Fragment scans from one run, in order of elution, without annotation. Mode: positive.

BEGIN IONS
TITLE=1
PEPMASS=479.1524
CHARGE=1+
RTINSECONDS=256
479.1494 100
461.1370 12
461.2006 8
447.1830 6
447.1236 5
417.1503 5
401.1265 4
433.1530 4
387.1482 4
419.1351 4
299.1267 4
341.1387 4
415.1486 4
435.1636 4
END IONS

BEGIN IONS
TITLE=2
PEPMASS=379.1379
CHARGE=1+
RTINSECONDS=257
379.1412 100
361.1331 17
333.1367 12
315.1248 12
361.1688 11
319.1233 10
347.1230 10
301.1105 9
273.1102 9
347.1599 8
287.1296 7
255.1007 6
283.0954 6
301.1460 6
END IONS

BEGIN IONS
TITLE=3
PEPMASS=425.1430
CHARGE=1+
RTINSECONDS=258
425.1370 100
407.1284 15
347.1180 12
379.1392 11
393.1226 10
361.1273 10
407.1877 10
319.1154 10
329.1035 10
393.1730 10
375.1155 8
301.1025 8
315.1240 8
365.1355 7
END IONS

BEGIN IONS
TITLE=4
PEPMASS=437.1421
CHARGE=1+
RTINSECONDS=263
437.1370 100
419.1240 11
419.1798 10
285.1112 7
405.1674 7
359.1141 7
375.1395 7
405.1150 7
331.1182 6
393.1495 6
377.1233 6
271.0961 6
313.1061 6
373.1257 5
END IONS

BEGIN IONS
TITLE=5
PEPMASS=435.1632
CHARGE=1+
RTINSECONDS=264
417.1568 100
403.1465 67
375.1486 60
311.1268 49
371.1502 49
329.1385 48
391.1367 47
357.1358 46
343.1194 44
389.1644 44
339.1223 42
385.1293 40
329.1022 38
297.1108 38
END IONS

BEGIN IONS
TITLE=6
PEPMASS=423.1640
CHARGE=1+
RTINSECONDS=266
423.1699 100
405.1576 23
391.1481 16
363.1463 15
345.1339 14
359.1500 14
387.1447 11
377.1653 11
373.1312 10
379.1357 10
327.1214 10
303.1220 10
299.1266 10
405.1161 9
END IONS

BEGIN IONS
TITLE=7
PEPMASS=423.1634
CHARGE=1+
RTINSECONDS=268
423.1697 100
405.1577 18
359.1489 15
391.1460 15
299.1270 14
345.1356 14
377.1620 13
363.1501 13
405.1082 12
317.1389 12
327.1217 11
345.0966 11
331.1176 10
377.1179 10
END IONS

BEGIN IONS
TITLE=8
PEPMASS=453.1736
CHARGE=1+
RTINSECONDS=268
435.1717 100
421.1614 76
357.1312 67
375.1469 63
389.1639 61
435.1287 59
403.1451 54
311.1230 53
409.1419 49
391.1370 48
343.1196 48
375.1095 46
315.0882 46
407.1796 45
END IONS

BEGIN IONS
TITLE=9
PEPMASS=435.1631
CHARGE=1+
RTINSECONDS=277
435.1686 100
417.1532 13
357.1360 10
403.1496 9
371.1501 9
375.1472 8
329.1386 7
311.1278 7
343.1545 7
297.1117 7
389.1623 6
339.1231 6
391.1328 6
373.1590 5
END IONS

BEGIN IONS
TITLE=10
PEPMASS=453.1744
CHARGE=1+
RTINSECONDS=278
435.1725 100
357.1354 86
375.1450 80
329.1395 76
435.1296 75
409.1437 75
329.1034 69
315.1251 64
421.1585 62
375.1006 61
393.1586 61
343.1188 60
347.1505 55
407.1737 52
END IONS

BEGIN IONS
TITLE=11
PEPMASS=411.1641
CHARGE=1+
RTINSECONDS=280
411.1684 100
333.1374 29
393.1601 22
379.1550 21
273.1103 20
365.1761 18
315.1248 17
375.1443 17
361.1285 16
305.1404 15
333.0994 15
291.1242 15
323.1259 14
347.1526 14
END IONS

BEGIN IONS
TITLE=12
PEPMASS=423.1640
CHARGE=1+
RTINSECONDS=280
423.1689 100
405.1528 15
345.1364 14
359.1523 12
391.1446 11
327.1243 11
363.1504 11
299.1288 11
317.1397 9
377.1648 8
379.1348 8
331.1568 8
361.1653 8
361.1310 7
END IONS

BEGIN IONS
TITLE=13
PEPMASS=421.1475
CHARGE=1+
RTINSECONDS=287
421.1440 100
403.1332 10
315.1223 7
361.1288 7
343.1176 7
357.1339 7
375.1445 6
357.1685 6
403.1841 6
343.1549 5
359.1470 5
377.1558 5
389.1241 5
297.1115 5
END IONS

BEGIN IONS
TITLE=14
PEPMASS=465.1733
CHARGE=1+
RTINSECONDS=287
447.1678 100
401.1611 52
387.1429 51
433.1533 51
373.1248 48
341.1370 47
327.1217 45
421.1412 44
345.1292 42
447.1253 40
369.1316 40
355.1547 39
403.1733 38
285.1106 38
END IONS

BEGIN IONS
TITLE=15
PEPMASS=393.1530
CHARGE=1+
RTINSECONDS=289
393.1557 100
375.1474 16
347.1479 10
333.1372 10
315.1243 9
329.1409 8
287.1288 8
361.1328 7
301.1445 6
357.1350 5
269.1163 5
245.1160 5
301.1086 5
297.1129 5
END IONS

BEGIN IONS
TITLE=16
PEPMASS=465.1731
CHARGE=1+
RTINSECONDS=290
447.1655 100
359.1478 63
327.1222 60
421.1410 58
433.1527 54
369.1329 54
401.1602 54
387.1449 53
355.1168 47
323.1285 45
341.1401 43
285.1096 41
403.1742 40
299.1267 38
END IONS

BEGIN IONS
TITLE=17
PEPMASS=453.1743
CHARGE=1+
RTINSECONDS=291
435.1681 100
375.1444 77
357.1313 71
329.1398 58
361.1277 58
347.1469 55
311.1284 50
391.1752 49
421.1545 46
389.1649 46
409.1476 45
301.1088 44
393.1241 44
407.1797 43
END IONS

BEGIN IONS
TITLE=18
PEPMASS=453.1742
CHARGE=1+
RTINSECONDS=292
435.1677 100
375.1450 95
357.1330 83
315.1226 83
329.1393 76
421.1546 75
407.1782 68
389.1660 64
361.1248 63
347.1503 62
343.1194 62
311.1273 61
301.1067 58
329.1029 57
END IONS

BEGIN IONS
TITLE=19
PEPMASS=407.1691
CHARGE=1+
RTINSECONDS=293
407.1722 100
389.1582 17
343.1552 14
347.1534 14
329.1393 13
287.1271 11
301.1106 11
301.1443 11
315.1251 10
375.1487 10
361.1647 9
311.1296 9
361.1246 9
269.1166 9
END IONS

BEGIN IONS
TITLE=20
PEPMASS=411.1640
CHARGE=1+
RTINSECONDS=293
411.1686 100
393.1559 23
333.1335 22
379.1495 17
365.1786 16
287.1284 15
245.1157 14
315.1236 14
329.1379 13
361.1295 13
247.0942 12
273.1105 12
337.1369 11
351.1497 11
END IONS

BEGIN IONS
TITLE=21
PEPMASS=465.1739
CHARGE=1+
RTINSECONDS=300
465.1808 100
447.1637 13
403.1742 7
341.1406 6
327.1245 6
359.1518 6
369.1353 6
433.1555 6
387.1427 5
405.1560 5
313.1082 5
373.1312 4
323.1295 4
355.1188 4
END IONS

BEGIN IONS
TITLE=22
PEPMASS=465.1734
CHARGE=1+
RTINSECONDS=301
447.1661 100
387.1428 62
433.1523 56
421.1401 52
369.1306 50
373.1281 48
403.1723 44
355.1180 43
327.1229 43
359.1493 41
341.1361 38
419.1736 37
345.1316 36
421.1858 33
END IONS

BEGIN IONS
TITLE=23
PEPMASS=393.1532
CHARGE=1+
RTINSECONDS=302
393.1560 100
315.1246 14
375.1472 13
287.1289 10
329.1401 10
347.1521 9
269.1164 8
333.1384 8
361.1313 8
273.1104 7
301.1084 6
255.1012 6
301.1396 6
297.1129 6
END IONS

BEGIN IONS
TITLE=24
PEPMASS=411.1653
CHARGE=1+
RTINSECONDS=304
411.1677 100
333.1299 19
351.1619 18
287.1261 17
393.1650 17
365.1701 16
315.1216 15
301.1036 14
273.1116 12
319.1202 12
259.0959 11
361.1280 11
255.1002 10
367.1355 10
END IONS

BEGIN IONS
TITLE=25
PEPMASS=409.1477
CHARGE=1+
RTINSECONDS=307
409.1437 100
391.1320 11
349.1277 8
331.1180 8
345.1360 7
303.1225 7
313.1424 7
391.1797 7
285.1112 7
243.0999 6
377.1198 6
289.1060 6
363.1422 6
377.1714 6
END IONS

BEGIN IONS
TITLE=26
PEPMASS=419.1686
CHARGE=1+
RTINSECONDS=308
419.1723 100
401.1595 13
359.1505 9
355.1558 9
313.1445 9
373.1678 8
341.1398 7
357.1703 7
387.1504 7
327.1572 6
295.1336 6
327.1260 5
299.1280 5
401.1165 5
END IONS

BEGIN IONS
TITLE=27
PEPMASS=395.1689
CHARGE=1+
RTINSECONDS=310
395.1706 100
317.1397 21
377.1586 21
299.1285 18
257.1164 16
303.1241 16
289.1410 15
331.1557 14
349.1674 14
377.1163 14
271.1323 14
363.1501 14
351.1389 13
243.1008 13
END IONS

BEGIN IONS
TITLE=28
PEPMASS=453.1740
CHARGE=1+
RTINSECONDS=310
453.1799 100
435.1642 12
315.1245 10
347.1460 9
421.1526 8
329.1390 8
375.1440 7
393.1584 7
357.1335 6
311.1299 5
301.1448 5
409.1471 5
389.1651 5
255.1015 5
END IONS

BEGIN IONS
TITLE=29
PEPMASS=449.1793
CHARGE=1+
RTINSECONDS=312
431.1705 100
371.1505 98
389.1611 79
343.1552 78
325.1438 70
405.1448 70
357.1321 65
417.1588 64
353.1387 60
387.1779 58
403.1786 56
385.1655 56
417.1090 55
311.1279 53
END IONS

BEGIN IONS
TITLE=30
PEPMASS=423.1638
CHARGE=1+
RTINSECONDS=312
423.1656 100
405.1558 12
363.1471 10
345.1354 10
317.1393 8
285.1120 8
299.1282 8
327.1235 8
359.1489 7
391.1372 6
331.1193 6
373.1257 5
271.1288 5
303.1244 5
END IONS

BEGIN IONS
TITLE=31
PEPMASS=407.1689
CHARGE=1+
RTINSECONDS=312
407.1710 100
329.1399 11
389.1578 11
347.1518 10
301.1413 8
361.1676 8
375.1501 8
283.1333 8
343.1552 8
311.1284 7
301.1071 7
315.1243 6
329.1029 6
357.1366 6
END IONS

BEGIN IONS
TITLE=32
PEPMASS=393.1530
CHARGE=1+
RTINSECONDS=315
393.1554 100
375.1466 13
347.1510 11
315.1246 11
333.1364 10
287.1290 9
361.1334 8
329.1395 7
273.1112 6
255.1010 5
301.1453 5
269.1157 5
375.1840 5
241.1209 5
END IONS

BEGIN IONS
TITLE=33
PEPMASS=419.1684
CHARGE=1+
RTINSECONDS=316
419.1716 100
401.1595 11
359.1486 10
341.1375 9
313.1420 9
373.1649 8
299.1262 7
387.1475 6
327.1250 6
327.1557 5
355.1534 5
295.1320 5
345.1339 5
331.1535 4
END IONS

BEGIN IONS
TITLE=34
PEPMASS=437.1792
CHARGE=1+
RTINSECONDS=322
419.1712 100
359.1503 99
341.1398 96
393.1479 86
299.1284 82
345.1347 74
377.1600 74
313.1439 69
405.1582 62
331.1540 62
317.1359 60
391.1768 56
373.1649 55
327.1234 55
END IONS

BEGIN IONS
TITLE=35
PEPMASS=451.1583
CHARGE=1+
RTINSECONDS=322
451.1523 100
433.1399 8
355.1546 6
419.1286 6
373.1289 6
373.1587 5
433.1962 5
327.1224 5
389.1523 5
345.1335 5
407.1693 5
313.1063 4
327.1588 4
391.1791 4
END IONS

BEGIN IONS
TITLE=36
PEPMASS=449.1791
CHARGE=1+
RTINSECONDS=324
431.1697 100
371.1491 74
353.1370 62
325.1420 62
389.1595 54
311.1261 53
405.1479 53
343.1497 52
417.1583 52
387.1765 52
385.1660 50
329.1381 48
403.1750 46
357.1302 45
END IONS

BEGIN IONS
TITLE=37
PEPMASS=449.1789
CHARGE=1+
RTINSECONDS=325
431.1694 100
371.1479 79
353.1385 61
343.1538 60
385.1639 58
389.1602 57
405.1464 57
417.1572 56
311.1266 55
403.1782 55
329.1378 52
325.1423 50
357.1335 48
339.1221 46
END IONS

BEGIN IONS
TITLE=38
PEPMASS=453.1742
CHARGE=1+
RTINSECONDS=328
453.1784 100
435.1642 12
421.1497 11
315.1243 8
357.1350 8
393.1607 8
329.1411 8
375.1411 8
287.1263 7
347.1538 5
269.1182 5
407.1798 5
187.1121 5
301.1460 5
END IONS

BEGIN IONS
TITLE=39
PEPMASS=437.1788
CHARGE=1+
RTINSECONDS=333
359.1510 100
419.1679 81
341.1399 66
345.1352 64
313.1447 59
331.1552 59
377.1593 56
363.1407 54
299.1285 53
393.1520 53
373.1672 53
405.1554 50
317.1385 49
391.1772 48
END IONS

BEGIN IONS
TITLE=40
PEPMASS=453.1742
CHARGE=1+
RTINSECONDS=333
453.1776 100
435.1655 11
343.1172 8
329.1380 7
357.1317 7
421.1503 7
315.1211 7
347.1475 6
361.1299 6
311.1261 6
403.1403 5
287.1262 5
393.1579 5
301.1433 5
END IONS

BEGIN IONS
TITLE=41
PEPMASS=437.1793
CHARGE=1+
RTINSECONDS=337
359.1508 100
419.1691 91
341.1387 87
393.1505 86
313.1436 86
373.1640 84
405.1574 71
331.1544 68
345.1353 67
299.1281 67
391.1786 65
327.1240 59
317.1390 55
363.1441 54
END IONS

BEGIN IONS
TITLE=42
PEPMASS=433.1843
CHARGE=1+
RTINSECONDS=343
415.1736 100
355.1540 98
373.1656 79
327.1591 77
387.1820 65
309.1489 58
341.1749 54
369.1714 54
313.1432 54
313.1064 51
337.1424 51
383.1506 51
389.1536 50
341.1384 50
END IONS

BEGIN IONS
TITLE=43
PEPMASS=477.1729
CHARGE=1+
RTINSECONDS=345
477.1685 100
53.0192 6
459.1519 4
433.1831 4
459.2125 4
415.1678 4
445.1445 4
357.1334 3
381.1677 3
53.0229 3
353.1743 3
371.1840 3
371.1469 3
339.1204 3
END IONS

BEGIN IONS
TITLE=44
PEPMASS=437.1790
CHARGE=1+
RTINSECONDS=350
437.1843 100
359.1502 10
419.1681 10
313.1440 8
393.1508 8
377.1587 8
341.1362 7
405.1547 7
373.1653 6
331.1544 6
313.1073 6
391.1766 5
345.1344 5
285.1117 5
END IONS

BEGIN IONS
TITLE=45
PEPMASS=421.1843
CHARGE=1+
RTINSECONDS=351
343.1537 100
403.1755 84
389.1604 76
361.1648 75
403.1298 70
359.1834 66
315.1585 63
357.1695 62
329.1379 59
377.1558 55
283.1318 54
325.1423 53
375.1772 53
361.1276 52
END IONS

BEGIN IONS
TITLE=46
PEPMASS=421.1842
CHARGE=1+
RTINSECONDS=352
343.1551 100
403.1770 86
325.1447 83
357.1710 82
361.1587 75
329.1395 73
361.1283 65
297.1497 61
389.1576 59
315.1597 58
311.1292 57
403.1289 55
375.1860 54
343.1190 50
END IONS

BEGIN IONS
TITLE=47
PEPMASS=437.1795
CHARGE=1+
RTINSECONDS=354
437.1827 100
419.1670 10
405.1553 9
359.1498 8
299.1276 8
313.1436 7
341.1388 6
331.1546 6
373.1652 6
377.1600 6
391.1761 6
285.1121 5
345.1302 5
327.1230 5
END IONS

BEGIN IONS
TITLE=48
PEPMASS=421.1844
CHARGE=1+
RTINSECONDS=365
343.1554 100
403.1780 99
357.1710 74
315.1604 73
361.1670 70
329.1394 67
325.1455 63
375.1808 57
283.1331 56
377.1560 54
297.1490 52
315.1243 51
371.1480 51
311.1292 50
END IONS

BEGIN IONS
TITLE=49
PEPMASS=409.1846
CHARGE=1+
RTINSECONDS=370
331.1536 100
391.1729 88
345.1677 81
285.1464 77
299.1266 70
243.1370 69
377.1564 67
303.1220 66
349.1271 66
377.1190 62
317.1381 62
349.1659 61
373.1644 60
271.1313 59
END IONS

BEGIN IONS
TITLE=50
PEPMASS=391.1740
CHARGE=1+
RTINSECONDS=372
391.1761 100
149.0227 30
373.1661 17
331.1556 14
313.1443 13
345.1713 13
285.1487 10
271.1323 10
359.1517 9
299.1287 9
327.1599 8
341.1399 7
331.1189 7
347.1489 7
END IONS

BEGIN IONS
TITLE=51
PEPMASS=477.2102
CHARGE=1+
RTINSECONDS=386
477.2136 100
53.0191 13
459.2048 11
433.1779 9
53.0232 8
459.1595 7
445.1484 7
399.1784 6
353.1740 5
339.1582 5
371.1467 5
403.1722 5
367.1527 5
339.1219 5
END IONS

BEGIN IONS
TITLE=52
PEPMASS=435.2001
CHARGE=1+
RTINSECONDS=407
357.1698 100
417.1905 86
339.1584 74
343.1551 64
391.1692 63
297.1497 57
375.1772 55
403.1379 50
375.1446 47
403.1831 47
329.1751 45
361.1660 45
329.1386 44
371.1882 42
END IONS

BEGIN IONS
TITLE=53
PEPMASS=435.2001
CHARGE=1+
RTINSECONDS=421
331.1898 100
417.1882 74
357.2026 73
391.1721 72
315.1595 68
375.1779 67
357.1656 66
403.1785 64
339.1606 56
297.1485 53
371.1870 53
325.1432 50
361.1687 50
375.1447 48
END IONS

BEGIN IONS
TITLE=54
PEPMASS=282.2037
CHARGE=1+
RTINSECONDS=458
282.2030 100
250.1787 2
183.9343 1
192.2451 1
199.0686 1
152.0243 1
91.9828 1
201.0487 1
190.0869 1
135.0392 1
204.8692 1
140.1324 1
194.8034 1
78.1077 1
END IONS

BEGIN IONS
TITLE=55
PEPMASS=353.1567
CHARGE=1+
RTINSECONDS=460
353.1552 100
293.1519 9
325.1809 6
293.1172 5
335.1952 5
233.1160 5
257.1173 5
321.1462 4
325.1438 4
201.0903 3
335.1620 3
75.0808 3
161.8681 3
219.1375 3
END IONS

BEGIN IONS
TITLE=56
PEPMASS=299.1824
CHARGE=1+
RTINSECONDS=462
299.1837 100
239.1066 6
239.1420 5
281.1531 4
225.1273 4
253.1577 4
211.1111 4
271.1688 3
281.1152 3
253.1222 3
271.1332 3
239.1794 3
211.1479 3
183.1166 3
END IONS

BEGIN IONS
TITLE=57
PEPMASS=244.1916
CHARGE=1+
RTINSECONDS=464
163.1475 100
229.1006 70
181.1582 45
150.9157 36
192.9608 35
217.7792 35
END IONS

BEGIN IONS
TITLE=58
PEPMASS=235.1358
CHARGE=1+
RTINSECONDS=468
223.0497 100
217.1212 92
220.1245 90
207.1160 88
217.1579 74
175.1117 74
215.0447 65
191.0445 64
207.1010 62
123.0108 60
161.1313 59
189.0912 57
175.0740 57
179.1053 56
END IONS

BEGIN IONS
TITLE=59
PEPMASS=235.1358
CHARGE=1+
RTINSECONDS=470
175.1102 100
207.1155 90
175.0738 79
179.1053 71
217.1582 69
220.1230 68
217.1216 58
191.0437 57
161.0943 56
177.1268 51
189.0907 51
175.1470 51
189.1258 50
220.0842 48
END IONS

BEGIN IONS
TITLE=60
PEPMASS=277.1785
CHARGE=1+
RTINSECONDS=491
277.1767 100
217.1218 1
149.0231 1
231.1384 1
249.1279 1
217.1591 1
217.0871 1
203.1063 1
245.1173 1
175.0755 1
161.0958 1
235.1696 1
END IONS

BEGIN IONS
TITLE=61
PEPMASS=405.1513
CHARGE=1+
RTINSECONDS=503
299.1644 100
373.1647 80
327.1600 78
355.1526 76
313.1432 75
345.1719 71
387.1787 70
289.1801 69
253.1219 67
387.2168 62
285.1477 60
109.0645 58
361.1999 53
257.1163 48
END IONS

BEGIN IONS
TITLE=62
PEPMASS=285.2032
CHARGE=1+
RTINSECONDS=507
285.2043 100
225.1276 3
267.1388 3
225.1645 2
211.1475 2
253.1231 2
239.1802 2
225.0910 2
211.1111 2
243.1375 2
239.1434 2
257.1549 1
171.1172 1
239.1093 1
END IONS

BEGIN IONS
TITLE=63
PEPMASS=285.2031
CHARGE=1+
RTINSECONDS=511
285.2045 100
225.1264 6
243.1362 3
225.1624 3
257.1524 3
267.1362 2
239.1417 2
229.0852 2
239.1789 2
183.1156 2
267.1017 2
239.1061 2
229.1208 1
211.1471 1
END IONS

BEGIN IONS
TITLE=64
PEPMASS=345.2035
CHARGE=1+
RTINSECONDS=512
345.2031 100
285.1462 8
327.1938 7
257.1520 6
299.1991 6
313.1425 6
285.1834 6
327.1564 6
271.1680 5
299.1636 5
225.1251 5
295.1313 4
229.1203 3
271.1297 3
END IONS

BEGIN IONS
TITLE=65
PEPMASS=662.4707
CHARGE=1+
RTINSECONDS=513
662.4680 100
419.2861 21
475.3473 14
637.3763 3
152.0261 3
562.2014 3
321.8716 3
110.0625 3
291.9136 3
157.8219 3
65.0916 3
272.8480 3
141.1667 3
128.1111 3
END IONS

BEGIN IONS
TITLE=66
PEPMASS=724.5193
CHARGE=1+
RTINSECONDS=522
724.5181 100
87.0435 11
293.1744 6
226.2514 6
465.2293 6
599.6459 5
488.3893 5
154.0797 5
125.8814 5
122.9965 5
249.0147 5
228.8021 5
604.4202 5
652.7197 5
END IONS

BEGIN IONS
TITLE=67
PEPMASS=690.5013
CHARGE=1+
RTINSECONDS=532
690.4995 100
447.3174 17
475.3477 15
461.3329 13
210.0258 1
233.9401 1
378.2929 1
264.3021 1
414.2340 1
59.9192 1
607.8426 1
52.0299 1
END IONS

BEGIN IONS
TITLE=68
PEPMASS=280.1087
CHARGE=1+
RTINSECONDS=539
163.1481 100
278.0354 37
136.0616 36
159.1174 34
198.1841 33
220.0982 33
268.1325 33
111.0069 33
262.1063 31
123.1232 29
260.7949 29
132.9290 29
119.8888 29
77.0912 28
END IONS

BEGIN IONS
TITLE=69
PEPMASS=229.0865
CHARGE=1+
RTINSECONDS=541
229.0851 100
151.0385 45
105.0330 14
END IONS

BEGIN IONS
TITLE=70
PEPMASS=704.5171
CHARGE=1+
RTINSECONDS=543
704.5154 100
461.3327 31
475.3489 16
462.3410 1
266.1718 1
249.1923 1
154.1973 1
68.0663 1
250.2014 1
476.3542 1
309.0891 1
221.2169 1
183.1590 1
358.3388 1
END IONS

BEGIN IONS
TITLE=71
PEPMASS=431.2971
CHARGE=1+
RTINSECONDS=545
431.2962 100
210.1842 17
371.1834 15
98.9829 14
71.0147 14
151.1936 12
387.2094 9
329.0876 9
380.4625 9
323.8489 9
359.4264 9
326.9736 8
295.7279 8
104.8882 8
END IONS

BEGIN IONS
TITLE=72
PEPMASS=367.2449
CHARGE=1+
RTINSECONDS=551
367.2449 100
350.2759 5
232.8394 4
197.8416 4
303.1566 3
96.0664 3
93.8682 3
91.0353 3
END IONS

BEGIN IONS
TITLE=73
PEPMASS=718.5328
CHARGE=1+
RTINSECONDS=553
718.5312 100
475.3486 52
476.3516 15
249.1931 3
79.9477 2
266.1715 2
475.2638 1
475.2883 1
END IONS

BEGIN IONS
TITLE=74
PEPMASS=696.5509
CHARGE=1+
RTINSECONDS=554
210.1844 100
227.2108 78
226.1793 14
435.3578 11
209.2005 10
417.3458 9
453.3683 8
436.3441 7
418.3300 6
228.1944 5
245.1732 3
END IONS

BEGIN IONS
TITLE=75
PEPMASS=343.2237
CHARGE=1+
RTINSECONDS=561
343.2252 100
283.1316 8
311.1641 7
217.8251 3
283.1705 3
234.0628 3
130.8455 3
147.8970 3
95.0086 3
283.0952 3
119.8548 3
173.0943 3
233.7451 3
113.8877 3
END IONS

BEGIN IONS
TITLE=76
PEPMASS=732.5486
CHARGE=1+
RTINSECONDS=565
732.5460 100
489.3665 17
503.3802 15
461.3318 11
475.3535 5
179.1233 3
227.1998 2
364.9736 2
177.8162 2
156.9903 2
99.9497 2
319.2406 2
195.0072 2
185.0523 2
END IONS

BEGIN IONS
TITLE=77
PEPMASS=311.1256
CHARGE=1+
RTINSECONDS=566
142.9380 100
311.1280 94
160.9482 8
183.9636 5
END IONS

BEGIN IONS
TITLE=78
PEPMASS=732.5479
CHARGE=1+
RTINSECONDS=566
732.5460 100
461.3336 26
489.3677 16
503.3795 11
315.9235 7
75.8900 7
477.0595 7
364.1457 6
197.8048 6
556.1658 6
613.3945 6
593.2822 6
197.8352 6
102.0248 6
END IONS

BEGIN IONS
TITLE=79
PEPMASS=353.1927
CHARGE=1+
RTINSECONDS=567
353.1920 100
95.0846 3
348.1198 3
254.0110 3
340.3486 3
85.8983 3
161.9313 2
104.0517 2
256.8488 2
61.0751 2
END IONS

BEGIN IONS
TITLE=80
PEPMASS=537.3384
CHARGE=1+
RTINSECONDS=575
537.3415 100
282.2783 35
299.3062 10
281.2963 10
472.1158 6
91.0137 5
408.4315 5
71.0815 5
104.0505 5
479.0535 5
328.8268 4
END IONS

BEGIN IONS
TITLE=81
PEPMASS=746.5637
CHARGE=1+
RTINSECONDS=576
746.5618 100
503.3789 27
475.3480 21
249.1945 5
542.2515 3
395.3219 3
189.8357 3
282.7880 3
313.7182 3
73.0371 3
307.9946 3
552.6159 3
82.9511 3
153.0760 3
END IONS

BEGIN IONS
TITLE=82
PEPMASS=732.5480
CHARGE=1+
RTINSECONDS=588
732.5453 100
489.3633 42
475.3503 34
299.9066 7
690.5205 7
598.6976 7
234.0770 7
690.8920 7
133.0854 7
722.0525 7
570.8655 6
572.7642 6
652.0540 6
653.1641 6
END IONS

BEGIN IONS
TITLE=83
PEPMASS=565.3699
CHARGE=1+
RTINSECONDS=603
565.3732 100
310.3096 21
282.2780 19
299.3061 7
281.2928 4
208.0033 4
114.0314 3
127.9981 3
92.9617 3
355.9058 3
172.8432 3
80.8731 3
532.7493 3
79.0452 3
END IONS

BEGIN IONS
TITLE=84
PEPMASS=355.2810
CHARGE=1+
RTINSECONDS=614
355.2811 100
355.2448 34
355.1603 1
355.3604 1
354.3722 1
END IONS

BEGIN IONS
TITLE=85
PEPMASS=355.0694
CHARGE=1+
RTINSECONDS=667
91.0568 100
355.0690 94
285.0087 90
303.0193 55
114.0728 55
268.9774 38
286.9880 29
73.0464 8
304.9982 6
339.0374 3
133.1040 3
109.0676 3
93.0360 3
326.0358 2
END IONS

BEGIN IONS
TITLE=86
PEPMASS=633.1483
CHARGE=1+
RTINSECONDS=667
266.1717 100
406.2914 77
250.1769 58
248.1612 49
633.1472 41
390.2965 11
475.3491 9
294.2032 2
END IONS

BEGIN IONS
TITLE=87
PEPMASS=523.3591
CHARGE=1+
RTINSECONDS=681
523.3526 100
211.0931 19
313.2749 6
331.6628 6
103.0322 5
434.8103 3
72.9281 3
230.1349 3
342.1172 3
65.0420 3
80.8797 3
192.9010 3
133.0052 3
67.0670 3
END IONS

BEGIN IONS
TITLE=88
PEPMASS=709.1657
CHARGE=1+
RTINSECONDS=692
709.1649 100
161.9819 1
316.1353 1
120.0138 1
563.4598 1
427.2594 1
67.9765 1
55.0157 1
475.7581 1
END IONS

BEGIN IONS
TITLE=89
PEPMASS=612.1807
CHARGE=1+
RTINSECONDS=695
357.0665 100
355.0685 59
239.0941 56
91.0568 39
356.0693 39
299.0606 37
167.0548 33
301.0582 33
241.0912 24
285.0083 21
375.0770 21
420.9923 19
240.0949 16
114.0728 15
END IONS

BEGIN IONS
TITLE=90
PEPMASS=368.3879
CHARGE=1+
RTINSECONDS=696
368.3886 100
294.9001 1
300.1587 1
172.8412 1
51.0532 1
88.0755 1
93.0537 1
269.2115 1
282.6969 1
311.3747 1
334.7865 1
61.9847 1
END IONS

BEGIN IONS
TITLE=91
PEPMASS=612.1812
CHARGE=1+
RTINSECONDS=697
357.0668 100
355.0689 61
239.0942 56
91.0569 42
299.0609 40
356.0695 39
301.0584 32
167.0548 30
241.0912 25
285.0085 20
420.9918 19
375.0773 19
300.0615 18
114.0728 17
END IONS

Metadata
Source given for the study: environmental samples
Mass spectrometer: Q Exactive
Material: deep seawater dissolved organic matter
Setting: Station M, Pacific, deep water (>500 m)
Data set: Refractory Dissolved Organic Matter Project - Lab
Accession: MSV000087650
